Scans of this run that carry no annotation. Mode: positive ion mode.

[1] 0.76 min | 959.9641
309.9226,71
378.9079,73
465.9327,33
520.8201,84
601.3230,65
611.3298,69
646.6825,31
703.7233,33
745.0805,45
825.9650,40
866.5250,43
878.8831,94
951.2168,36
957.9263,84
957.9721,175
958.0158,119
959.9647,999

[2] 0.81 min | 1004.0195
267.0767,137
302.2066,53
476.7869,51
507.4881,62
520.5684,44
643.9907,79
693.9430,50
705.9529,58
717.9474,33
918.6815,45
943.9956,999
944.8660,51
944.9841,213
945.9747,39
962.3370,34

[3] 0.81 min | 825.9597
245.8917,187
246.9231,153
263.8959,90
321.9472,113
339.9057,160
355.9107,151
358.9232,107
395.0061,72
427.8182,149
447.9245,100
469.9294,113
498.9576,74
539.9985,109
561.9239,74
565.9748,87
581.7413,81
622.0205,117
675.9706,117
693.9666,115
713.9412,87
821.9764,109
825.9678,999

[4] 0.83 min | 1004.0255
392.4486,77
436.0038,54
442.4595,77
527.8118,41
592.6925,94
598.8878,62
660.8568,36
752.9379,39
942.3288,86
943.8557,58
943.9965,999
945.0131,349
945.7053,60
946.0109,124

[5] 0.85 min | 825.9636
170.9728,161
175.9824,58
178.0530,69
225.9210,79
245.8794,199
248.8864,86
250.8899,61
259.9157,56
262.8966,84
265.1332,66
337.8863,59
357.9071,59
383.9517,117
465.9615,61
467.9375,92
543.9456,102
581.9305,143
622.0477,82
694.9556,84
800.6592,63
823.0428,63
825.9626,999

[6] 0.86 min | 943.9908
265.9121,20
267.0762,62
372.9523,53
377.8949,46
454.9323,30
545.9672,66
565.9507,23
657.9719,110
666.7614,37
674.9052,50
677.9728,35
790.0156,36
823.1954,42
942.2873,29
943.9918,999

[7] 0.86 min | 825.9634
245.8947,91
263.8994,71
265.9049,119
266.8223,75
301.0426,128
335.9007,89
356.8822,194
453.9753,69
538.7348,112
545.9619,128
561.9146,130
565.9788,82
581.8735,167
581.9355,181
582.9391,71
665.0983,112
677.9711,114
693.9670,183
695.9321,89
703.9783,114
823.5933,123
825.9631,999

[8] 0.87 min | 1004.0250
80.9459,89
321.9408,57
346.7528,148
351.4062,89
418.4996,164
424.4987,180
529.7324,57
636.8494,92
677.9751,67
679.0715,97
868.3440,81
888.6805,78
901.9923,62
914.7892,102
943.7177,135
943.9933,999
944.9935,525
945.9952,100
964.1902,70
997.6679,48

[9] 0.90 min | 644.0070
164.9268,84
374.1282,90
379.0688,102
564.9362,66
580.3280,111
626.1521,96
644.0132,999

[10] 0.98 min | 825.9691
194.9277,100
205.0923,102
236.9639,90
245.8775,82
247.8604,137
268.9005,77
335.8811,80
336.1301,112
339.8889,75
350.9682,82
467.9064,75
468.0918,151
469.7451,141
469.9174,73
471.9174,122
473.9774,126
567.9540,90
579.9395,86
598.9561,112
622.0288,198
693.9424,155
825.9631,999

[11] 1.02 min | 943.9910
133.1273,52
395.9122,37
509.8747,29
715.1740,8
735.6640,22
749.0247,21
781.8897,26
789.9885,30
944.0007,999

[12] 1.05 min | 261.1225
179.1758,48
219.0024,198
240.6356,164
261.1189,999

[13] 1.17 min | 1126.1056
166.9485,49
188.0405,68
188.0690,605
189.0733,203
205.0706,123
205.0969,999
206.1014,137
249.0551,82
319.0763,69
488.7145,47
657.9732,33
876.1904,31
921.9174,44
922.0219,336
923.0070,81
944.0007,37
1081.6368,36

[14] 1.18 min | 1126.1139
188.0701,387
189.0727,84
205.0955,999
206.1003,265
208.0938,42
433.9364,53
491.7458,32
554.0213,40
565.9645,32
677.9904,47
685.8084,34
902.0946,32
921.7934,39
921.8833,58
922.0087,258
923.0144,63

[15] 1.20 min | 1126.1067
188.0672,563
189.0715,59
203.1026,79
205.0947,999
206.1022,43
249.9257,51
320.9285,36
339.9322,54
501.3743,43
605.0116,53
677.9496,40
691.0499,40
750.6851,63
762.0455,56
790.0076,63
815.0598,43
830.7169,43
921.9968,347
923.0495,48
943.9276,44
1052.9490,40
1076.2739,67

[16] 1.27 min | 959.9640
249.0562,115
337.1751,77
341.0533,33
424.9679,148
433.9279,43
564.9562,61
677.9570,156
678.0082,87
701.1953,64
713.9493,179
767.9760,33
807.9081,97
921.1641,77
951.2679,33
957.9323,100
958.0019,125
958.0498,146
959.9736,999

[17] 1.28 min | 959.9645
337.2704,81
433.9180,146
480.4958,131
509.9082,74
542.7463,81
628.6552,131
659.5914,84
677.1000,88
683.0151,57
713.9530,79
736.7273,53
741.6934,84
818.9045,69
871.8581,76
881.9827,43
902.0419,105
905.1602,55
936.8837,69
944.9662,117
957.9567,260
958.0380,205
959.9647,999

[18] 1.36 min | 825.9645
205.0686,95
205.1008,53
245.9400,66
247.8962,63
250.8955,61
261.9794,140
281.9019,77
337.9019,86
427.8979,63
466.9850,53
469.8828,72
469.9154,61
491.9290,77
541.9658,56
564.9061,58
573.0076,84
581.9295,122
582.9301,67
586.5646,54
622.0200,207
695.9265,56
825.9687,999

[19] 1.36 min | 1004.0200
529.2276,115
721.9307,47
738.2369,56
791.9863,120
902.0522,71
943.6342,91
943.8320,118
943.9920,999
944.9751,365
945.9983,59
960.3383,54

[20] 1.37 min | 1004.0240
294.9171,106
309.8920,106
338.9287,136
360.9401,93
364.8093,155
378.1255,68
380.7989,148
464.0505,127
552.9010,85
605.0674,119
622.7116,108
657.9687,102
677.9495,87
787.8726,62
800.5432,93
881.9570,51
922.0358,161
943.8270,51
943.9141,68
943.9935,999
945.0084,325
960.5405,55

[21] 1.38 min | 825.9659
188.0675,293
263.9101,95
266.8863,90
274.9433,71
328.9472,77
342.8961,131
356.8955,60
393.3192,86
434.7551,75
451.9070,84
469.8998,116
470.8940,90
540.0143,60
581.9788,80
583.9240,90
621.9803,88
622.0283,540
675.9968,71
693.9413,342
695.9347,205
696.9503,84
825.9632,999

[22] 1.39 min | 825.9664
188.0765,103
202.0471,120
205.0948,120
227.9234,211
245.8963,164
287.9460,105
291.9302,101
321.8617,93
335.8969,93
339.8968,105
350.9646,111
397.0309,140
469.9221,111
559.9854,93
581.9198,97
582.9105,93
599.9594,95
622.0376,308
693.9454,124
693.9715,132
695.9301,122
825.9625,999

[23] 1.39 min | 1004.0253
342.9232,81
378.9142,58
489.9006,32
610.8146,52
613.0995,70
666.1702,65
703.0425,42
832.0194,63
897.0709,44
943.8668,120
943.8913,126
943.9823,999
944.2534,39
944.6968,39
944.9948,394
945.4841,54
946.0002,131
949.7137,42

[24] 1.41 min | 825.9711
205.0929,191
212.9097,206
245.8851,209
247.9324,151
263.8995,169
321.9319,220
334.9389,187
337.8984,327
355.9220,184
449.9124,264
545.9572,154
579.9655,180
581.9238,330
582.9222,191
622.0310,797
623.0185,191
624.0248,220
644.0096,165
693.9702,268
695.9385,228
824.0250,176
825.9722,999

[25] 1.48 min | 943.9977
359.9759,9
408.1649,32
434.9502,35
478.7763,32
480.4962,61
667.8362,31
680.5898,49
789.9658,29
905.5035,31
922.7852,20
927.0632,18
943.9966,999

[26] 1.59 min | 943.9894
131.0038,72
237.1223,55
418.8818,50
424.4566,66
425.8567,22
453.9533,51
523.0480,49
644.4317,40
657.9755,45
677.8879,31
779.2205,40
789.9963,39
840.5211,54
931.3845,39
935.9331,30
937.2177,26
943.9885,999

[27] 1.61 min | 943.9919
164.9229,34
267.1235,30
283.1189,34
289.9457,54
422.0783,32
424.4749,104
424.9583,47
451.9547,25
471.7446,23
538.9910,34
565.9025,26
566.9434,38
585.7966,44
635.1638,26
661.8888,32
678.9528,30
814.0667,29
901.9802,52
922.0057,27
940.9830,99
942.0076,41
943.9940,999

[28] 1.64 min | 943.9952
190.9461,44
238.9610,66
249.9210,24
305.9832,28
309.8787,41
442.4803,90
453.9478,37
463.0031,51
545.9229,37
565.9630,111
619.9109,23
657.9449,25
659.1987,17
789.9888,17
790.0461,45
796.0480,26
814.4867,50
901.9559,32
941.4485,60
943.9916,999

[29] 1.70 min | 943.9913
228.9232,45
299.0063,65
340.2177,68
368.4487,64
391.2722,70
478.9626,69
545.9543,22
565.9434,55
578.9410,18
612.7767,65
657.9657,68
677.9813,111
686.0004,15
789.9928,83
790.0291,68
825.9570,14
901.9371,31
940.9666,73
943.9925,999

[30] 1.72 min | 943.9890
247.9339,20
265.0272,49
380.8442,36
411.0006,36
420.2269,22
465.8475,25
480.9740,28
533.9438,30
537.8526,23
552.9382,30
565.9614,45
566.9667,33
567.9630,49
633.0126,58
673.8301,42
676.0085,28
751.7612,45
789.9718,22
790.9534,29
791.0289,20
902.0243,74
943.9930,999

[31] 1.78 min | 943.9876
136.0606,82
225.0662,51
391.0737,49
441.9199,77
480.4943,98
545.9722,106
565.9433,36
566.0026,49
588.8468,59
617.5912,35
657.9752,58
689.9833,48
705.3401,59
746.1891,52
943.9855,999

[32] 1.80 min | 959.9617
283.0880,219
355.1965,136
433.9340,90
440.1570,143
442.9897,226
453.9538,136
455.9285,80
530.8387,63
565.9521,116
657.9650,116
677.9648,219
700.8826,76
793.1917,103
796.1196,106
825.9568,83
843.9918,80
901.9855,60
940.9872,113
941.4793,126
957.8929,126
957.9876,332
959.9707,999

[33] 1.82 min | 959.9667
229.9269,130
283.1028,92
321.9305,139
322.0903,106
354.7613,112
423.2341,98
438.9198,95
440.1561,86
489.9413,89
498.4560,230
545.9332,293
565.9661,106
596.9025,115
599.3502,148
602.9153,124
608.9019,80
825.9912,89
826.9883,98
902.0363,83
957.9827,316
958.0458,80
959.9763,999

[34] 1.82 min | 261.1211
107.0494,270
136.0709,156
155.0767,102
155.8543,50
200.0663,28
215.1158,104
261.1183,999

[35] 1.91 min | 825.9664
196.8357,139
229.8759,266
236.9578,242
246.9121,164
247.9293,197
261.9010,147
263.9037,213
339.8966,147
339.9338,168
340.2061,139
364.8445,172
411.9304,205
449.9288,160
470.9266,164
541.0135,229
566.1583,164
566.9631,164
693.8976,143
695.9241,168
711.9738,184
823.0202,143
825.9672,999

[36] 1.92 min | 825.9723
171.9465,118
238.9637,79
247.8795,154
250.9110,101
254.9268,139
255.9182,192
261.9022,96
297.9409,84
335.0797,96
339.8861,94
440.9224,98
453.9409,84
470.8761,91
471.8949,101
545.0849,86
643.3984,74
693.9337,214
694.8914,98
694.9647,108
735.9089,94
823.0756,130
825.9742,999

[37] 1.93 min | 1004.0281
259.9414,143
309.1250,104
368.9920,130
429.0239,78
456.9911,122
498.8331,109
595.9353,73
620.8820,99
649.1487,67
673.0734,86
685.0276,78
827.8677,143
892.1347,86
922.0048,182
943.8426,145
943.9124,140
943.9828,999
944.7740,70
944.8157,91
944.9348,148
944.9927,459
945.9874,106

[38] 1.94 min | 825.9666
228.9091,448
245.8929,999
262.8952,683
279.9131,353
317.8983,367
362.8908,272
364.9365,426
432.9272,220
469.9366,360
471.9666,434
547.1727,294
561.9328,353
581.9468,485
582.0341,360
588.0370,331
592.8746,367
677.9755,287
687.5230,272
693.9443,323
713.9561,228
789.9655,309
822.9052,323

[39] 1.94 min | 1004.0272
125.0285,66
349.2331,66
359.0805,112
372.0323,117
377.8746,57
470.1583,57
745.3296,80
747.1703,59
792.1097,39
838.9163,69
890.5102,43
943.8149,59
943.8952,295
943.9911,999
944.2042,39
944.2993,57
944.8958,57
945.0023,421
960.9662,73

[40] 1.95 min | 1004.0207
83.0211,108
283.0949,244
376.1765,48
410.1156,67
434.9929,43
442.0345,71
450.9533,60
452.0086,91
511.1992,123
610.9502,84
613.9586,71
676.0051,86
687.2145,41
744.1835,41
781.8717,58
924.0134,61
930.6208,67
943.9868,999
944.9854,353
945.9824,100
946.0289,106
946.9009,60

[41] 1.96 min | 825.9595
206.0125,66
247.8792,101
261.9029,88
263.8966,83
283.1100,110
319.9311,101
335.9085,101
337.8961,178
349.1089,79
357.9067,86
451.9690,149
466.9592,103
469.9369,228
483.0333,66
489.9196,81
523.9427,57
568.2971,72
600.1824,88
727.2097,103
821.9910,77
822.9565,90
825.9678,999

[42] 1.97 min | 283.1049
143.1090,505
218.1004,379
223.1194,400
247.2413,536
248.8220,705
265.2517,999
267.0945,494
278.8937,326

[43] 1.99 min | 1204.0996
244.8670,42
256.3018,31
283.1046,999
284.1033,158
285.1161,34
555.2973,38
579.9583,42
610.5530,107
658.1630,53
685.5206,35
922.0049,38
943.8337,81
943.8956,131
943.9936,827
944.9845,214
946.0193,41
946.6810,35
965.0328,43
1046.9025,49
1139.9457,35
1144.7881,32
1152.6595,83

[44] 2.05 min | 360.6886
86.0898,182
110.0705,277
116.0677,999
120.0753,139
129.1001,168
157.0502,226
166.0494,248
176.1185,124
208.1471,120
217.1327,419
223.1578,248
226.1111,117
234.1348,146
245.0962,179
251.1451,153
253.1288,168
263.1401,583
306.2208,128
317.0534,179
317.0949,197
337.1392,292
341.2144,131

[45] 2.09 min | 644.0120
450.1806,290
495.1625,158
571.1500,188
584.0322,154
644.0122,999

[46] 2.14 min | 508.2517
110.0325,57
110.0698,64
111.0780,93
155.0553,65
161.9810,80
190.1148,67
190.9644,67
216.1345,34
227.0981,86
233.1320,44
234.1259,57
316.8266,37
350.1582,34
377.2111,112
391.2267,55
401.2025,83
419.1934,47
420.2025,34
465.2159,52
467.1437,68
508.2491,999

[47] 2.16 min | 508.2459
93.0420,211
110.0715,382
112.0504,87
183.1472,132
227.1041,298
237.0843,182
251.0858,97
280.1111,145
307.9437,121
311.1815,140
357.1860,134
375.2244,90
391.2090,214
392.1771,92
398.7748,95
399.1828,127
401.1897,121
421.1316,158
421.2026,95
437.2257,192
462.2125,185
508.2520,999

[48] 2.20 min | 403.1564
164.9881,39
270.2112,141
281.0113,102
295.1677,135
312.0201,111
342.0798,99
403.1540,999

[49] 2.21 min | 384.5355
86.0940,137
101.0727,180
102.0550,284
110.0725,379
155.0850,230
183.1543,232
199.0859,118
215.1336,216
217.1163,999
245.1665,120
249.0963,199
266.1275,651
267.1179,174
273.1456,131
286.1768,209
296.1578,381
302.1664,133
314.1700,481
315.1721,180
340.6740,141
364.1712,120
367.2303,118

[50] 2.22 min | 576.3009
171.1070,259
183.1499,236
207.1238,201
213.1487,245
217.1179,999
229.1525,187
235.1128,518
248.1139,370
249.0336,245
249.0967,366
252.1504,196
259.1114,250
266.0980,437
266.1207,963
314.1412,522
314.1650,897
363.1639,584
395.2171,397
459.2376,196
491.2232,223
548.5173,205
556.2819,192

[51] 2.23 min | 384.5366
84.0386,157
101.0704,367
110.0734,610
138.0267,134
182.0784,234
183.1517,145
184.1493,191
189.1178,162
213.1296,162
217.1172,999
229.1508,207
235.1236,172
249.0975,138
259.0753,193
259.1408,162
266.1211,956
296.1627,231
314.1723,381
314.6577,250
315.1617,153
319.1924,143
346.1693,138

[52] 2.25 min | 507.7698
110.0733,188
183.1452,142
186.0876,188
191.0813,284
199.1006,158
217.1206,415
249.0968,135
252.1756,201
266.1276,897
296.1602,175
300.1481,208
314.1689,999
315.1713,257
318.1577,139
350.1708,158
363.1705,148
446.1976,168
460.2290,195
473.2249,191
474.2112,168
476.2593,155
491.2632,165

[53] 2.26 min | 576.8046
110.0567,160
120.0626,142
155.0901,285
166.0573,148
207.1248,181
210.0942,150
217.1173,864
218.1033,186
235.1121,520
248.1073,155
250.0932,173
252.1596,137
266.1250,285
267.1350,256
278.1595,142
300.1453,223
314.1460,391
314.1747,999
314.2336,153
363.0085,142
363.1725,424
576.8065,220

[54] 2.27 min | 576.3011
101.0695,100
120.0714,111
162.1063,111
166.0644,122
183.1456,203
193.1160,136
207.1210,94
208.1102,128
217.1183,268
220.1269,113
227.1042,96
231.0868,111
234.1381,119
235.1068,201
245.1697,101
266.1265,369
284.1334,96
314.1709,999
327.1529,105
363.1649,96
431.1276,100
576.2943,501

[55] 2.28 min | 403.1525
189.0860,119
210.9505,55
250.6073,31
403.1554,999

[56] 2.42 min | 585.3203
169.1360,248
194.8579,324
197.1136,216
226.1163,347
228.1710,257
240.0982,198
240.1269,225
242.1481,211
263.1343,140
314.1758,342
325.1902,135
340.2041,274
362.1927,112
371.1855,158
414.2649,112
438.2745,261
468.1289,220
486.2543,175
487.2573,130
545.4573,252
546.1311,153
585.3182,999

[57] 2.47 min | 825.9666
159.8779,104
243.8811,77
245.8932,115
258.9543,85
266.8828,187
309.8835,72
321.9363,90
333.9471,70
337.9033,208
438.9767,67
439.1949,93
501.2009,69
530.3475,69
564.2068,67
581.9256,132
586.3154,62
673.2318,104
677.9673,97
693.9362,129
702.1799,107
708.0414,74
825.9567,999

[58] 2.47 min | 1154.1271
219.0310,110
229.0156,58
338.8273,95
401.1227,48
528.0034,50
553.6948,82
580.4681,82
594.5668,80
654.2683,52
766.8989,57
878.0468,53
910.6913,65
943.9142,112
943.9950,999
944.9055,77
945.0146,227
946.0403,70
995.4272,115
1041.4598,60
1047.2037,94
1060.5562,48
1141.6841,63

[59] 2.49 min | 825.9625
225.0123,461
227.9233,307
245.8856,999
248.9185,576
285.1198,307
305.0923,624
315.1708,653
340.9320,432
347.1510,471
404.1755,384
449.9172,327
467.9190,461
471.9133,442
527.1812,374
538.5710,461
551.2459,374
581.9349,922
583.9356,394
586.9213,403
609.2200,317
749.2257,336
769.7566,461

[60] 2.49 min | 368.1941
90.9732,185
159.0879,181
189.0072,175
202.0535,185
203.1525,257
302.8703,150
321.0891,116
329.0860,99
358.2238,171
368.1904,999

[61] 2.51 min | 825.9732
222.9567,410
241.9473,494
247.9001,557
263.9056,526
265.8965,515
266.8868,557
267.0660,463
340.1935,536
357.9097,820
359.8945,347
364.9431,410
391.9529,442
469.9098,999
471.9174,557
537.0081,484
544.6135,410
581.9267,505
582.9199,599
599.1758,336
693.8313,557
693.9631,452
762.3002,336

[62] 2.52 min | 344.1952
152.0839,169
181.0963,647
206.1175,295
207.0752,675
249.1324,830
267.1233,999
302.1866,506
305.2370,478
337.0569,957
342.2331,521

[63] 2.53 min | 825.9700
148.0611,178
227.9258,91
241.8924,137
245.8872,184
247.9239,121
261.9018,130
265.9469,102
341.2392,112
362.1911,121
427.9045,105
469.9175,182
510.0125,91
515.1979,100
579.9321,96
581.9359,121
582.6806,102
584.9454,102
661.2810,100
693.9280,96
776.2257,102
822.1922,109
825.9594,999

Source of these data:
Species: Staphylococcus aureus
Instrument: maXis
Study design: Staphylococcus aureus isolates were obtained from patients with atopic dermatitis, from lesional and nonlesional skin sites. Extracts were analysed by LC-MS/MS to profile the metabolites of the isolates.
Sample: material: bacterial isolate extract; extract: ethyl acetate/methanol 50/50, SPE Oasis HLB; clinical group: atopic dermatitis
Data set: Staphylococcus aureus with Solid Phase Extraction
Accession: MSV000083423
